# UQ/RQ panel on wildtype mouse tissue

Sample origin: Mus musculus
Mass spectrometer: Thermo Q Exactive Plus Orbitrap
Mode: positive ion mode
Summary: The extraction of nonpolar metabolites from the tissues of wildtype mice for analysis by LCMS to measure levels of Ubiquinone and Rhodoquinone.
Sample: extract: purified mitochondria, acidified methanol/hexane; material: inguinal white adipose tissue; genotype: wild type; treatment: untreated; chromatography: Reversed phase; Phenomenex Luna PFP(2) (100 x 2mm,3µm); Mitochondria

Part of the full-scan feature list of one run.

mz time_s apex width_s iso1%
767.529 443 1.8e4 44 -
968.728 443 1.6e4 17 -
976.764 443 1.4e4 10 -
751.526 444 2.1e4 23 -
932.874 444 1.9e4 20 -
689.523 444 1.6e4 12 -
991.741 444 1.6e4 10 -
746.552 445 1.4e4 5 -
633.456 445 1.3e4 20 -
685.411 445 5.9e4 4 -
966.731 445 3.7e4 20 -
931.857 445 3.0e4 9 -
677.471 445 2.7e4 15 -
750.523 445 2.5e4 38 -
975.761 445 2.0e4 22 -
811.562 445 1.9e4 9 -
861.594 445 1.9e4 31 58
656.526 445 1.7e4 44 -
689.535 445 1.6e4 8 -
813.618 445 1.6e4 4 -
780.565 445 1.3e4 17 -
669.421 446 2.5e4 20 35
730.565 446 2.3e4 68 -
638.605 446 2.1e4 6 -
645.504 446 1.9e4 33 -
639.410 446 1.7e4 20 -
817.594 446 1.4e4 6 -
647.462 446 1.3e4 46 -
611.612 446 1.3e4 8 -
905.849 446 5.1e4 10 -
879.627 446 2.2e4 17 -
704.519 446 2.1e4 53 -
906.835 446 1.7e4 7 -
744.580 446 1.6e4 60 -
683.434 446 1.6e4 17 32
958.890 447 1.8e4 15 -
901.744 448 2.4e4 9 -
749.550 448 1.5e4 14 -
747.536 448 1.5e4 55 -
649.448 448 1.7e4 10 51
659.515 448 1.5e4 41 -
774.586 449 1.8e4 62 -
619.426 449 1.6e4 4 -
717.555 449 1.5e4 45 -
813.615 449 1.4e4 4 -
967.727 450 3.7e4 18 -
686.545 450 2.4e4 97 -
760.578 450 1.9e4 81 59
651.449 450 1.9e4 19 -
931.687 450 1.8e4 24 -
866.679 450 1.5e4 18 -
802.597 450 1.3e4 10 72
735.535 450 1.3e4 6 -
941.709 451 4.3e4 23 56
625.399 451 2.8e4 49 -
666.644 451 1.6e4 4 -
969.717 451 1.5e4 8 -
601.521 451 1.5e4 5 -
691.504 451 1.3e4 22 -
939.715 451 5.3e4 24 -
732.556 451 2.6e4 29 -
652.443 451 2.0e4 15 -
773.428 451 1.9e4 6 -
927.727 451 1.9e4 6 -
889.663 451 1.8e4 9 -
793.587 451 1.7e4 18 -
689.532 451 1.4e4 4 -
749.538 451 1.3e4 6 -
621.442 452 3.5e4 140 -
629.500 452 1.8e4 44 -
819.592 452 1.6e4 63 -
719.544 452 1.5e4 7 -
796.529 453 1.8e4 15 -
648.467 453 1.4e4 41 -
638.607 454 2.4e4 7 -
788.608 454 1.8e4 25 -
916.707 454 1.6e4 4 -
727.459 455 2.0e4 35 -
942.718 456 2.1e4 12 -
840.672 456 1.5e4 3 -
767.525 456 1.7e4 6 -
926.736 456 1.6e4 7 -
619.431 456 1.3e4 7 -
913.707 457 4.7e4 17 52
940.717 457 3.9e4 18 -
915.689 457 3.4e4 26 -
750.529 457 2.2e4 12 -
811.572 457 1.8e4 11 -
927.714 457 1.6e4 10 -
700.555 457 1.6e4 55 -
813.619 457 1.3e4 21 -
761.575 457 1.3e4 14 -
613.615 457 3.2e4 85 -
885.695 457 3.2e4 9 -
931.680 457 1.9e4 31 62
880.772 457 1.7e4 11 -
693.459 457 1.6e4 4 -
853.741 457 1.4e4 12 -
673.523 457 1.4e4 19 -
947.732 457 1.3e4 6 -
929.681 457 1.3e4 4 -
796.531 458 1.6e4 4 -
633.450 458 1.3e4 7 -
904.857 459 2.5e4 7 -
793.599 459 1.9e4 12 -
887.708 459 1.4e4 10 -
703.538 459 1.3e4 14 -
773.446 461 1.6e4 4 -
900.817 461 2.2e4 13 -
689.534 461 1.6e4 4 -
661.503 462 2.0e4 29 -
942.702 462 1.6e4 4 -
775.573 462 1.5e4 6 -
832.636 462 1.5e4 29 -
873.751 462 2.1e4 6 -
773.429 462 1.8e4 10 -
753.510 462 1.7e4 4 -
669.426 462 1.6e4 6 -
837.596 462 1.5e4 38 -
861.600 462 1.5e4 12 -
605.418 463 1.7e4 24 -
841.679 463 1.4e4 2 -
693.469 464 1.4e4 14 -
615.574 465 5.7e4 9 -
649.444 465 1.8e4 15 -
905.770 466 1.5e4 10 -
682.484 467 2.0e4 18 -
866.677 467 1.5e4 21 -
886.713 467 1.4e4 4 -
640.592 469 3.7e4 93 -
677.485 469 2.0e4 10 -
632.651 469 1.6e4 6 -
887.704 469 1.5e4 4 -
912.730 469 5.2e4 13 -
638.605 469 4.6e4 10 45
913.722 469 4.0e4 17 -
933.688 469 3.5e4 22 -
669.625 469 3.4e4 34 -
872.759 469 3.0e4 4 -
936.710 469 2.7e4 33 -
943.707 469 2.7e4 28 69
874.787 469 2.6e4 34 -
879.775 469 2.6e4 16 -
916.850 469 2.5e4 14 -
941.697 469 2.4e4 16 44
841.675 469 2.3e4 8 57
792.594 469 2.3e4 39 78
750.523 469 2.2e4 14 -
630.620 469 2.1e4 54 -
953.727 469 1.8e4 9 -
861.590 469 1.8e4 21 -
775.580 469 1.7e4 12 -
839.637 469 1.6e4 5 -
916.684 469 1.4e4 14 -
951.687 469 1.4e4 12 -
814.642 469 1.4e4 12 -
615.478 469 1.2e4 6 -
649.438 470 1.6e4 4 -
875.804 470 1.5e4 17 -
673.520 470 1.5e4 9 -
601.465 470 1.5e4 14 -
953.714 471 1.5e4 15 87
648.477 471 1.4e4 11 -
696.652 472 6.0e4 36 -
890.823 472 5.0e4 12 -
891.849 472 2.4e4 4 -
641.593 472 1.7e4 36 -
917.844 472 1.4e4 15 -
879.618 473 2.1e4 13 -
690.521 473 1.3e4 6 -
980.740 473 1.3e4 10 -
666.640 473 4.3e4 32 -
666.465 473 1.8e4 33 -
880.606 473 1.6e4 4 -
619.442 473 1.3e4 4 -
697.656 474 2.7e4 36 -
727.461 474 1.9e4 20 -
793.587 474 1.7e4 8 -
775.573 474 1.5e4 3 -
857.658 474 1.5e4 15 -
863.625 474 1.3e4 4 -
927.700 475 2.1e4 20 -
730.568 475 1.8e4 6 -
892.833 475 1.5e4 15 -
905.772 475 1.4e4 9 -
647.468 475 1.3e4 10 -
785.571 476 1.3e4 6 -
645.508 477 2.1e4 28 -
667.642 477 2.1e4 26 -
753.512 477 1.7e4 21 -
836.582 477 1.6e4 15 -
873.776 477 1.5e4 9 -
935.702 478 4.6e4 34 -
885.697 478 4.3e4 23 -
883.669 478 3.9e4 35 -
642.513 478 3.1e4 102 -
889.662 478 2.4e4 26 -
934.696 478 2.3e4 20 -
925.739 478 2.2e4 11 -
661.510 478 2.2e4 11 -
945.722 478 2.0e4 38 61
866.665 478 1.8e4 4 -
841.686 478 1.8e4 4 -
713.442 478 1.7e4 23 -
746.558 478 1.6e4 41 -
776.583 478 1.5e4 8 -
853.733 478 1.4e4 15 -
929.704 478 1.4e4 8 -
944.709 478 1.4e4 8 -
761.581 478 1.3e4 13 -
818.595 478 1.3e4 15 -
686.433 478 3.6e4 47 -
702.523 478 2.3e4 5 -
726.456 478 2.2e4 78 -
793.598 478 2.2e4 8 -
863.619 478 1.8e4 7 -
689.529 478 1.7e4 15 -
763.551 478 1.3e4 24 -
811.573 478 1.3e4 14 -
886.717 479 2.2e4 11 -
931.673 479 1.6e4 5 -
693.479 480 1.7e4 10 -
817.467 480 1.4e4 34 -
953.733 480 1.3e4 2 -
969.718 480 1.3e4 11 -
864.808 480 1.8e4 4 -
673.537 480 1.7e4 5 -
910.254 480 1.4e4 4 -
880.626 481 1.3e4 2 -
902.836 481 1.7e4 1 -
689.520 481 1.4e4 2 -
601.463 481 1.4e4 2 -
638.615 481 3.6e4 3 -
661.503 481 2.2e4 12 -
899.750 481 1.9e4 2 -
890.810 481 1.8e4 1 -
700.554 481 1.7e4 6 -
925.753 481 2.0e4 1 -
936.697 481 1.9e4 2 -
813.622 481 1.5e4 7 -
967.690 481 1.5e4 1 -
633.459 481 1.3e4 1 -
871.723 482 3.2e4 4 -
872.764 482 2.1e4 11 55
773.427 482 2.1e4 2 -
839.640 482 2.0e4 2 -
900.817 482 1.9e4 7 -
811.561 482 1.9e4 27 -
841.679 482 1.6e4 2 -
881.632 482 1.6e4 8 -
733.546 482 1.3e4 31 -
605.417 482 1.6e4 4 -
645.508 482 1.9e4 23 -
916.694 482 1.6e4 2 -
682.486 482 2.1e4 15 -
767.532 482 1.7e4 6 -
700.563 482 1.3e4 2 -
648.472 482 1.6e4 11 -
749.542 482 1.3e4 12 -
936.694 482 2.1e4 2 -
908.676 482 1.8e4 1 -
942.708 482 1.3e4 2 -
673.536 483 1.6e4 1 -
864.793 483 1.4e4 7 -
875.793 483 1.3e4 7 -
601.475 483 1.9e4 1 -
750.528 483 2.2e4 1 -
773.446 483 1.5e4 3 -
799.569 483 1.3e4 2 -
902.826 483 1.7e4 3 -
911.254 483 1.6e4 2 -
886.707 483 2.2e4 5 -
666.466 483 1.5e4 3 -
842.674 483 1.4e4 6 -
878.816 483 1.3e4 3 -
925.747 483 2.5e4 2 -
639.605 483 1.8e4 1 -
605.529 483 1.7e4 25 -
914.728 483 1.6e4 4 -
744.587 483 1.4e4 2 -
904.837 483 1.4e4 13 -
879.780 483 1.4e4 3 -
693.474 483 1.4e4 3 -
690.527 484 1.6e4 15 -
969.712 484 1.3e4 1 -
811.575 484 1.3e4 2 -
843.684 484 1.3e4 5 -
796.526 484 1.8e4 19 -
617.470 484 1.7e4 9 -
880.629 484 1.3e4 2 -
704.517 484 1.8e4 6 -
673.533 484 1.6e4 9 -
880.772 484 1.3e4 5 -
732.552 484 1.9e4 1 -
876.815 484 1.9e4 5 -
916.694 484 1.5e4 7 -
899.749 484 2.2e4 3 -
881.645 484 1.5e4 2 72
659.516 485 1.6e4 1 -
872.766 485 2.0e4 1 -
601.462 485 1.7e4 2 -
703.541 485 1.3e4 2 -
632.648 485 1.9e4 4 -
879.622 485 1.8e4 7 -
776.577 485 1.7e4 74 -
796.542 485 1.6e4 3 -
927.708 485 1.6e4 2 -
619.437 485 1.4e4 6 -
747.532 485 1.3e4 2 -
864.805 485 1.3e4 3 56
731.485 485 2.3e4 32 -
899.769 485 1.7e4 1 -
767.525 485 1.7e4 3 -
881.789 486 1.6e4 1 -
693.474 486 1.3e4 2 -
814.624 486 1.3e4 2 -
819.590 486 1.4e4 2 -
857.660 486 1.3e4 2 -
935.680 486 2.9e4 2 -
938.719 486 2.7e4 23 -
900.813 486 1.7e4 3 -
601.474 486 1.5e4 3 -
879.598 486 1.8e4 1 -
706.506 486 1.6e4 4 -
673.527 486 1.6e4 5 -
967.708 486 1.5e4 2 -
674.506 486 1.4e4 8 -
719.543 487 1.5e4 13 -
749.553 487 1.3e4 1 -
656.525 487 1.4e4 20 -
925.756 487 4.4e4 2 -
918.700 487 4.1e4 44 -
907.655 487 3.9e4 22 -
871.721 487 3.7e4 10 -
638.615 487 3.6e4 5 47
935.706 487 3.1e4 1 65
915.685 487 3.0e4 20 -
941.706 487 2.8e4 6 -
625.399 487 2.7e4 15 -
753.516 487 2.3e4 2 -
661.506 487 2.2e4 6 -
931.701 487 2.2e4 2 -
872.752 487 2.0e4 1 -
889.663 487 2.0e4 1 -
945.729 487 1.9e4 1 -
940.726 487 1.7e4 7 -
900.786 487 1.6e4 1 -
944.715 487 1.6e4 5 -
837.593 487 1.6e4 6 -
866.675 487 1.5e4 8 -
813.618 487 1.3e4 3 -
910.676 487 3.4e4 3 -
613.616 487 3.0e4 13 -
934.695 487 2.3e4 7 -
605.420 487 1.8e4 4 -
775.571 487 1.6e4 4 -
647.459 487 1.5e4 3 -
864.643 487 1.4e4 6 -
611.355 487 1.3e4 31 -
629.501 487 1.7e4 6 -
643.526 487 1.6e4 2 -
861.603 487 1.5e4 3 69
878.811 487 1.4e4 2 -
909.697 487 3.1e4 1 -
818.836 487 2.1e4 10 -
793.594 487 2.1e4 2 -
689.529 487 1.7e4 10 -
843.679 487 1.4e4 2 -
937.707 488 4.0e4 16 -
908.664 488 2.5e4 5 -
682.486 488 2.1e4 10 -
753.508 488 1.8e4 1 -
633.459 488 1.4e4 3 -
953.763 488 1.3e4 3 -
639.410 488 1.3e4 6 -
836.586 488 1.3e4 4 -
677.487 488 2.0e4 2 -
761.588 488 1.3e4 2 -
902.825 488 1.3e4 3 -
879.598 488 2.5e4 1 -
727.458 488 2.0e4 23 38
751.528 488 2.0e4 41 -
796.542 488 1.6e4 1 -
880.628 488 1.6e4 8 -
775.583 488 1.5e4 4 -
704.525 488 1.5e4 2 -
700.559 488 1.4e4 7 -
935.696 488 2.5e4 1 -
928.723 488 1.4e4 1 -
823.797 488 2.5e4 11 -
933.694 488 3.7e4 22 -
913.714 488 3.7e4 7 -
865.667 488 3.3e4 19 -
631.555 488 3.3e4 51 -
884.682 488 2.9e4 34 -
716.554 488 2.6e4 9 -
927.186 488 2.5e4 7 80
899.762 488 2.4e4 2 -
841.673 488 2.2e4 7 -
889.654 488 2.2e4 1 -
